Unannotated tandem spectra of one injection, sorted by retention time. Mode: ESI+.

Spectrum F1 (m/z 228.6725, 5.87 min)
118.9796|0.05 139.0873|0.05 143.9792|0.05 154.1106|0.16 185.1074|0.05 192.0855|0.07 193.1262|0.17 207.1429|1.00 214.1530|0.12 215.1607|0.05

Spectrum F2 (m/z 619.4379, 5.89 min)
141.0878|0.01 204.9488|0.01 255.0334|0.01 307.9604|0.01 329.9540|0.01 395.9645|0.01 419.8456|0.01 450.2840|0.01 595.1210|0.02 619.4412|1.00

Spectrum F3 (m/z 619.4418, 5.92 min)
111.0777|0.06 125.9890|0.06 179.1060|0.06 217.0242|0.06 243.9461|0.08 287.9513|0.06 393.9749|0.08 405.9475|0.06 540.0280|0.06 619.4405|1.00

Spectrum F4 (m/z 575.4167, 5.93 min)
140.0053|0.07 157.0160|0.07 206.9940|0.06 395.3664|0.06 413.3755|0.13 420.1932|0.06 467.2686|0.08 513.3416|0.08 533.2014|0.06 575.4131|1.00

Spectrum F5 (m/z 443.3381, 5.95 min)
143.0875|0.09 146.9362|0.06 205.1547|0.06 213.1671|0.06 215.0595|0.06 228.1516|0.06 273.2689|0.07 368.3169|0.06 441.3401|0.15 443.3383|1.00

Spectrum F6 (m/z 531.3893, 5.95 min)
147.1136|0.10 154.9612|0.09 191.0679|0.12 213.1204|0.10 223.0965|0.12 233.1201|0.12 298.1801|0.11 330.2040|0.12 353.1868|0.10 531.3871|1.00

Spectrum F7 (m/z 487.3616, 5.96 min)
98.9820|0.11 111.1238|0.17 151.0727|0.12 155.1112|0.14 209.8778|0.12 221.0475|0.11 258.1909|0.10 275.0349|0.19 485.3213|0.13 487.3571|1.00

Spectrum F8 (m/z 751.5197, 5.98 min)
89.0599|0.05 126.0942|0.05 141.0736|0.05 181.0220|0.05 245.9136|0.04 287.1948|0.04 378.9557|0.05 393.8379|0.04 411.2156|0.04 751.5174|1.00

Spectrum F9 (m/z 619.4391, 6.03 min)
213.0203|0.05 245.8517|0.07 245.9346|0.06 247.9302|0.11 318.1130|0.05 327.0062|0.08 466.0195|0.05 481.3049|0.06 575.1432|0.06 619.4426|1.00

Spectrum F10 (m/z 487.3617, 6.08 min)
169.1059|0.03 203.1801|0.05 211.1003|0.05 243.2159|0.04 266.1450|0.04 295.0583|0.03 337.1128|0.04 437.1921|0.05 485.3705|0.15 487.3639|1.00

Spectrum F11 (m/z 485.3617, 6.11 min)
85.1019|0.11 117.0758|0.10 119.0847|0.14 149.1251|0.17 165.0595|0.12 167.0824|0.10 313.1164|0.11 426.3391|0.18 467.9376|0.11 485.3661|1.00

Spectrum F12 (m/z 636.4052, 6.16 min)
89.0603|0.07 102.0716|0.04 166.0804|0.05 232.1270|0.05 244.1204|0.05 343.2376|0.04 370.9955|0.05 614.8828|0.07 633.4682|0.05 636.4051|1.00

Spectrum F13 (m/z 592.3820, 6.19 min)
89.0612|0.03 133.0858|0.05 144.0755|0.04 166.0905|0.06 177.1149|0.04 188.1024|0.04 232.1202|0.02 589.8686|0.04 590.3774|0.02 592.3797|1.00

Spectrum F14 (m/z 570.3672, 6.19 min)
83.0868|0.03 85.1007|0.03 89.0606|0.09 124.0802|0.05 133.0849|0.12 166.0914|0.04 177.1115|0.08 197.2238|0.03 568.3942|0.03 570.3679|1.00

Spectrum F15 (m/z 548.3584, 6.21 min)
85.1003|0.02 89.0605|0.11 124.0809|0.04 133.0840|0.08 144.0765|0.03 177.1139|0.03 188.1001|0.05 286.2049|0.02 333.1900|0.02 548.3542|1.00

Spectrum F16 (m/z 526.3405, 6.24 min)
89.0586|0.03 133.0844|0.03 144.0781|0.02 166.0899|0.02 177.1112|0.02 188.1034|0.03 515.3517|0.01 523.3220|0.01 524.3417|0.02 526.3408|1.00

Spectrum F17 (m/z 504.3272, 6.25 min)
89.0589|0.11 102.0683|0.02 111.0720|0.02 133.0855|0.05 144.0779|0.02 166.0880|0.03 177.1091|0.07 333.1877|0.02 501.8197|0.03 504.3284|1.00

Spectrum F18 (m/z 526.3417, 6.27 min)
89.0583|0.06 89.0756|0.07 133.0904|0.11 135.1163|0.07 144.0774|0.15 251.8759|0.06 460.3020|0.06 479.8156|0.07 503.1689|0.07 526.3423|1.00

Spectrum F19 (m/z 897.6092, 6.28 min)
85.0942|0.01 89.0607|0.01 133.0860|0.01 225.0394|0.01 349.1454|0.01 519.2677|0.02 876.6765|0.01 893.6627|0.04 894.6482|0.02 897.6128|1.00

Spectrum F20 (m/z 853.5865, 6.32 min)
89.0596|0.01 133.0876|0.01 307.2604|0.01 808.0011|0.06 809.0015|0.01 832.6133|0.01 848.6427|0.01 849.6436|0.02 850.6448|0.02 853.5868|1.00

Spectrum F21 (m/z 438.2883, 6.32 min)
81.0715|0.03 89.0587|0.15 91.0736|0.04 117.0901|0.04 155.0990|0.03 181.1034|0.03 187.0745|0.03 227.0988|0.04 435.7792|0.07 438.2874|1.00

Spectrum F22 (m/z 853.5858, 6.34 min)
245.9358|0.04 246.9204|0.03 307.2618|0.03 471.9537|0.02 675.9863|0.06 765.5430|0.03 807.9971|0.21 808.9946|0.06 850.0325|0.02 853.5862|1.00

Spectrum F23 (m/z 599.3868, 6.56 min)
89.0602|0.07 90.0614|0.04 99.1186|0.05 166.0873|0.05 232.1242|0.04 299.2989|0.04 375.1919|0.04 410.2554|0.05 587.1577|0.04 599.3890|1.00

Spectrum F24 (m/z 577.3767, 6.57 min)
89.0587|0.08 133.0896|0.02 144.0750|0.03 147.0926|0.02 166.0906|0.08 177.1053|0.03 188.1038|0.03 232.1294|0.03 377.2200|0.02 577.3734|1.00

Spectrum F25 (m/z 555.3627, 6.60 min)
89.0571|0.05 131.0700|0.06 133.0851|0.10 166.0884|0.06 177.1136|0.15 439.2611|0.05 533.3518|0.04 533.8614|0.04 553.3650|0.04 555.3626|1.00

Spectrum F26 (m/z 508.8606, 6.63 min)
89.0574|1.00 133.0846|0.69 144.0790|0.85 146.0938|0.27 177.1143|0.32 188.1011|0.41 210.1151|0.48 221.1320|0.31 232.1297|0.34 507.2852|0.27

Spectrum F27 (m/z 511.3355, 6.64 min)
102.0678|0.02 133.0824|0.03 144.0764|0.04 166.0941|0.03 177.1127|0.05 232.1288|0.05 489.3182|0.03 490.3256|0.04 509.3495|0.04 511.3355|1.00

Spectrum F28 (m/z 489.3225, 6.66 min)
89.0608|0.01 144.0750|0.02 166.0883|0.03 177.1110|0.01 188.1033|0.02 373.2144|0.01 486.3625|0.01 486.8158|0.01 487.3254|0.03 489.3226|1.00

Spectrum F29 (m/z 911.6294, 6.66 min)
133.0863|0.01 397.2476|0.01 489.3066|0.01 649.4691|0.01 698.7483|0.01 730.6509|0.01 907.6996|0.02 908.6808|0.02 909.6208|0.01 911.6321|1.00

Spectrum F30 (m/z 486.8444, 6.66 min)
80.0507|0.28 87.0425|0.28 166.0872|0.92 188.1056|1.00 210.1178|0.61 221.1358|0.78 341.1110|0.31 413.3042|0.29 467.3051|0.33 481.2667|0.32

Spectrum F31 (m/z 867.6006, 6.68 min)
89.0597|0.01 133.0830|0.01 863.6500|0.03 864.6531|0.01 867.6013|1.00

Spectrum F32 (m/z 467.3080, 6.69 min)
85.1059|0.04 133.0841|0.04 182.9734|0.04 210.1271|0.04 261.2199|0.04 297.0956|0.04 428.3805|0.04 447.0545|0.04 459.0667|0.04 467.3079|1.00

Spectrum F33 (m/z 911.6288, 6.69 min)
89.0564|0.02 246.1111|0.04 384.1699|0.02 391.1930|0.02 479.2939|0.02 542.4340|0.02 670.2573|0.02 855.8003|0.02 907.6626|0.05 911.6279|1.00

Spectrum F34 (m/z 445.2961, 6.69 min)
89.0582|0.11 102.0654|0.03 147.0990|0.03 166.0907|0.03 177.1126|0.04 191.1815|0.02 203.1801|0.02 295.0659|0.02 375.2132|0.02 445.2943|1.00

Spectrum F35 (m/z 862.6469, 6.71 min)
87.0467|0.09 89.0588|0.15 111.1111|0.19 117.0883|0.10 133.0870|0.21 161.1057|0.10 177.1139|0.16 845.6232|0.23 846.6202|0.23 862.6484|1.00

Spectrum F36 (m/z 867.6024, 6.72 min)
153.0941|0.02 160.1035|0.02 187.1073|0.02 397.1006|0.02 720.1404|0.02 805.5038|0.02 860.8096|0.02 863.6573|0.03 864.6548|0.03 867.6010|1.00

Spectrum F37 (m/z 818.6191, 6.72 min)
89.0578|0.27 133.0846|0.40 177.1108|0.23 211.2351|0.09 299.2977|0.14 343.3262|0.13 801.5956|0.24 802.5956|0.15 803.6003|0.09 818.6256|1.00

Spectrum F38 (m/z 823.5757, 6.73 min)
97.0985|0.01 113.1341|0.01 177.1293|0.01 191.1047|0.01 306.2756|0.01 779.5673|0.01 802.6130|0.01 819.6213|0.01 820.6319|0.02 823.5762|1.00

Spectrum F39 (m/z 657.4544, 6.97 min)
133.0874|0.08 170.0889|0.08 199.0055|0.06 277.0572|0.06 294.1695|0.06 310.3147|0.09 328.2319|0.10 338.1014|0.09 634.4086|0.06 657.4567|1.00

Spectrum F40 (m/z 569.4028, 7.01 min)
139.1115|0.06 151.0134|0.04 175.0960|0.05 193.9534|0.06 213.0773|0.05 227.0870|0.05 235.1406|0.05 448.3091|0.05 530.5015|0.06 569.4067|1.00

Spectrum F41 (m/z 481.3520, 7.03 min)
81.0679|0.07 97.0623|0.09 123.0378|0.08 165.0717|0.10 193.0811|0.06 345.3400|0.12 434.8168|0.08 461.3607|0.07 479.2654|0.12 481.3498|1.00

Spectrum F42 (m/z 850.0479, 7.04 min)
243.9391|0.10 245.9370|0.17 246.9177|0.17 319.9085|0.08 382.0118|0.08 583.9766|0.10 655.9735|0.12 808.0018|1.00 809.0107|0.20 850.0508|0.09

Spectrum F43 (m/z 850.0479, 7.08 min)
243.9379|0.09 245.9370|0.15 246.9195|0.17 247.9324|0.16 543.9539|0.13 563.9709|0.12 675.9791|0.11 807.9991|1.00 809.0081|0.21 847.5810|0.15

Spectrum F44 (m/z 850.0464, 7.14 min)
175.9873|0.07 212.9139|0.06 227.9251|0.08 245.9328|0.17 552.0309|0.07 675.9856|0.20 693.9335|0.06 808.0035|1.00 809.0070|0.08 809.0681|0.08

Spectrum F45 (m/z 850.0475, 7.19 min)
203.0638|0.06 232.9216|0.08 319.9345|0.11 359.9431|0.07 543.9863|0.07 770.8127|0.06 803.4089|0.09 808.0036|1.00 808.9979|0.18 850.0518|0.23

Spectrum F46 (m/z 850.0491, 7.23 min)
197.0820|0.05 245.9418|0.11 246.9253|0.06 299.9200|0.05 583.9754|0.05 656.9550|0.05 675.9742|0.14 807.9979|1.00 809.0118|0.14 850.0384|0.10

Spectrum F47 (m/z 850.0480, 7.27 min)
245.9384|0.17 319.9397|0.04 533.3474|0.04 544.9611|0.04 563.9633|0.04 675.9844|0.04 693.9919|0.04 808.0018|1.00 809.0011|0.18 850.0399|0.06

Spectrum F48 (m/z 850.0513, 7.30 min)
175.9895|0.10 184.0657|0.07 246.9202|0.11 250.9104|0.11 543.9647|0.09 563.9734|0.11 675.9657|0.11 807.9984|1.00 809.0122|0.13 850.0453|0.09

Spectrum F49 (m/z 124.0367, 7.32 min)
83.0605|0.18 124.0373|1.00

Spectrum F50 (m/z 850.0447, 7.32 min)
166.0892|0.06 175.9891|0.08 184.0789|0.08 245.9352|0.09 247.9340|0.07 431.9391|0.08 675.9677|0.09 807.9977|1.00 808.9937|0.38 850.0408|0.11

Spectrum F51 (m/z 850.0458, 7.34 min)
231.1150|0.07 233.9883|0.09 246.9220|0.08 431.9329|0.06 451.9626|0.07 675.9846|0.12 806.8876|0.06 808.0063|1.00 809.0126|0.35 850.0476|0.11

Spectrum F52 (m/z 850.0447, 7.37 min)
184.0736|0.09 227.9326|0.08 245.9365|0.07 675.9771|0.09 676.9979|0.13 807.9045|0.07 807.9988|1.00 809.0021|0.15 846.8849|0.07 850.0457|0.12

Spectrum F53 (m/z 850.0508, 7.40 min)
194.1062|0.11 228.9098|0.26 236.9573|0.14 243.9381|0.18 245.9311|0.19 315.9479|0.15 675.9991|0.22 807.9973|1.00 809.0054|0.31 850.0450|0.17

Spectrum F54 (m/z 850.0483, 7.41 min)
245.9353|0.11 246.9219|0.16 247.9416|0.09 266.9268|0.09 563.9649|0.10 635.9705|0.08 655.9785|0.12 808.0002|1.00 809.0167|0.21 850.0505|0.11

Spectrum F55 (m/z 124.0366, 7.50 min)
97.0094|1.00 124.0367|0.75

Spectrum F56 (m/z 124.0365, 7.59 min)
83.0596|0.12 124.0356|1.00

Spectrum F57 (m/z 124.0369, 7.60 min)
123.0938|0.17 124.0351|0.18 124.0665|0.05 124.0865|1.00

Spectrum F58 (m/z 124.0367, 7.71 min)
107.0597|0.32 124.0367|1.00

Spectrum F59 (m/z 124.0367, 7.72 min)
84.0556|0.33 124.0376|1.00

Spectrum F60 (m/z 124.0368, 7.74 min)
83.0607|0.45 124.0368|1.00

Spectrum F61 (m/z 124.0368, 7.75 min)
83.0573|0.52 124.0382|1.00

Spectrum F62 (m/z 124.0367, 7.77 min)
83.0617|0.29 124.0375|1.00

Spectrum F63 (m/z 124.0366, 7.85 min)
83.0635|0.49 124.0398|1.00

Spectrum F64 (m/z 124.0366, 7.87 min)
83.0582|0.14 124.0385|1.00

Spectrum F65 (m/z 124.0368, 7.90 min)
102.9572|0.17 124.0381|1.00

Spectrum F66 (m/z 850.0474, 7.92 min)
166.0496|0.05 183.9548|0.07 245.9352|0.06 246.9184|0.06 429.9617|0.06 543.9608|0.10 807.9993|1.00 808.0786|0.08 809.0037|0.18 850.0363|0.10

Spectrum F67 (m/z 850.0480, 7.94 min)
184.0732|0.07 227.9292|0.05 245.9380|0.17 255.9859|0.04 486.7560|0.06 543.9557|0.04 675.9855|0.10 808.0007|1.00 809.0080|0.18 850.0543|0.14

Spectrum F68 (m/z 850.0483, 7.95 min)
168.1028|0.04 246.9183|0.07 317.9387|0.04 451.9496|0.06 543.9532|0.05 655.9785|0.05 675.9905|0.11 808.0005|1.00 809.0060|0.15 850.0441|0.11

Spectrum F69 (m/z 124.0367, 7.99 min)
92.9717|0.38 124.0349|1.00

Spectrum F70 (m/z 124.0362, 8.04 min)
123.0856|0.05 123.0897|0.07 124.0366|0.29 124.0860|1.00

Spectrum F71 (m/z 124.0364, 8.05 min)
123.0883|0.18 124.0167|0.05 124.0383|0.42 124.0854|1.00 124.1268|0.02

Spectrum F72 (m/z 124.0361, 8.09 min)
94.0268|0.14 124.0366|1.00

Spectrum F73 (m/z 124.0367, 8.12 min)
83.0612|0.29 124.0362|1.00

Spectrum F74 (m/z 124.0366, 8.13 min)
84.0438|0.07 124.0368|1.00

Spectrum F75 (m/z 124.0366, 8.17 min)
82.0649|0.24 95.0834|0.17 107.0608|0.13 124.0367|1.00

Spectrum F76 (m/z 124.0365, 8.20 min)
83.0612|0.43 106.0523|0.13 107.0055|0.14 124.0360|1.00

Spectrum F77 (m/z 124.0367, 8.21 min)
83.0567|0.32 124.0391|1.00

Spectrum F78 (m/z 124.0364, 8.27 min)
83.0599|0.29 97.0310|0.34 124.0360|1.00

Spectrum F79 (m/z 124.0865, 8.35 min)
106.0712|0.03 124.0874|1.00

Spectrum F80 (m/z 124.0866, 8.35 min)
112.0396|0.03 124.0869|1.00

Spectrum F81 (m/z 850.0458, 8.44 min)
164.9613|0.04 243.9408|0.04 245.9391|0.07 246.9225|0.05 309.2779|0.04 317.9495|0.05 675.9774|0.11 807.9982|1.00 809.0048|0.15 850.0386|0.08

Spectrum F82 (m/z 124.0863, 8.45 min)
123.0910|0.10 124.0366|0.16 124.0849|1.00

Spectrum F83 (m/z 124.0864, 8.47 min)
84.0420|0.04 124.0859|1.00

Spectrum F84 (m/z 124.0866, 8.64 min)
83.0587|0.08 124.0865|1.00

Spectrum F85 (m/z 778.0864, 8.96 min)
230.9281|0.16 235.1641|0.16 243.9400|0.49 246.9207|0.27 248.9153|0.24 429.9550|0.18 693.9872|1.00 694.9980|0.49 736.0331|0.17 736.0629|0.18

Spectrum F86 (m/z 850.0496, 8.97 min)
244.9264|0.04 246.9188|0.05 543.9644|0.04 563.9700|0.04 675.9721|0.11 693.9933|0.06 808.0005|1.00 809.0018|0.24 810.0054|0.04 850.0465|0.15

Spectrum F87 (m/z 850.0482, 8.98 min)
212.9151|0.04 245.9388|0.08 248.9165|0.08 431.9574|0.04 675.9846|0.11 808.0029|1.00 808.1040|0.03 809.0043|0.16 810.0037|0.03 850.0569|0.04

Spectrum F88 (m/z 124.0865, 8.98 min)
123.0866|0.11 124.0390|0.07 124.0863|1.00

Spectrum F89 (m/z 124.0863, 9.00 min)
83.0619|0.06 124.0865|1.00

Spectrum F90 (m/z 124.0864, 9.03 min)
83.0615|0.04 124.0861|1.00

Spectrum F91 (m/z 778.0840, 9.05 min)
149.9956|0.09 243.9397|0.08 317.9428|0.16 561.9706|0.13 579.9863|0.08 693.9900|1.00 695.0092|0.13 696.0056|0.07 736.0419|0.46 737.0477|0.10

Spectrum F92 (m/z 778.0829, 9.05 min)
182.9680|0.09 243.9462|0.08 255.1236|0.07 561.9612|0.22 579.9813|0.09 693.9901|1.00 694.0665|0.08 694.9958|0.34 696.0079|0.09 736.0421|0.42

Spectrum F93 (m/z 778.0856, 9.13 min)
243.9551|0.08 246.9300|0.10 317.9370|0.10 389.0281|0.06 449.9702|0.06 467.9680|0.06 561.9741|0.13 693.9937|1.00 736.0410|0.15 737.0983|0.07

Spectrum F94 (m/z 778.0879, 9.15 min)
123.0877|0.10 241.9475|0.07 245.9392|0.09 317.9377|0.07 430.9493|0.09 449.9666|0.13 541.9597|0.08 693.9935|1.00 695.0017|0.09 736.0439|0.24

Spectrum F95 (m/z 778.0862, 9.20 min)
121.0543|0.05 162.9691|0.07 223.1326|0.05 243.9457|0.07 561.9699|0.10 583.0035|0.05 693.9918|1.00 694.9982|0.12 736.0278|0.16 778.0848|0.05

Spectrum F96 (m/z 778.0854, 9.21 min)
143.9848|0.08 241.9426|0.11 245.9396|0.11 246.9223|0.12 297.9237|0.11 561.9657|0.11 693.9892|1.00 694.9959|0.15 736.0170|0.24 740.5926|0.08

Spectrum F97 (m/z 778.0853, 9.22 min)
243.9338|0.10 246.9219|0.05 429.9480|0.04 467.9695|0.05 579.9697|0.05 687.9846|0.05 693.9930|1.00 694.9959|0.23 736.0344|0.22 778.0818|0.04

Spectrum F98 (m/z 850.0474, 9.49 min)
212.9172|0.04 245.9357|0.11 247.9214|0.04 451.9551|0.04 471.9608|0.04 543.9662|0.05 675.9765|0.09 807.9987|1.00 809.0021|0.15 850.0507|0.06

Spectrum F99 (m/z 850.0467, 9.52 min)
248.9167|0.04 317.9371|0.06 543.9506|0.04 563.9702|0.04 583.9680|0.06 675.9863|0.11 693.9900|0.04 807.9999|1.00 809.0138|0.15 850.0483|0.07

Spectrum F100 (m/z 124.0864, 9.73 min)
97.0778|0.02 124.0871|1.00
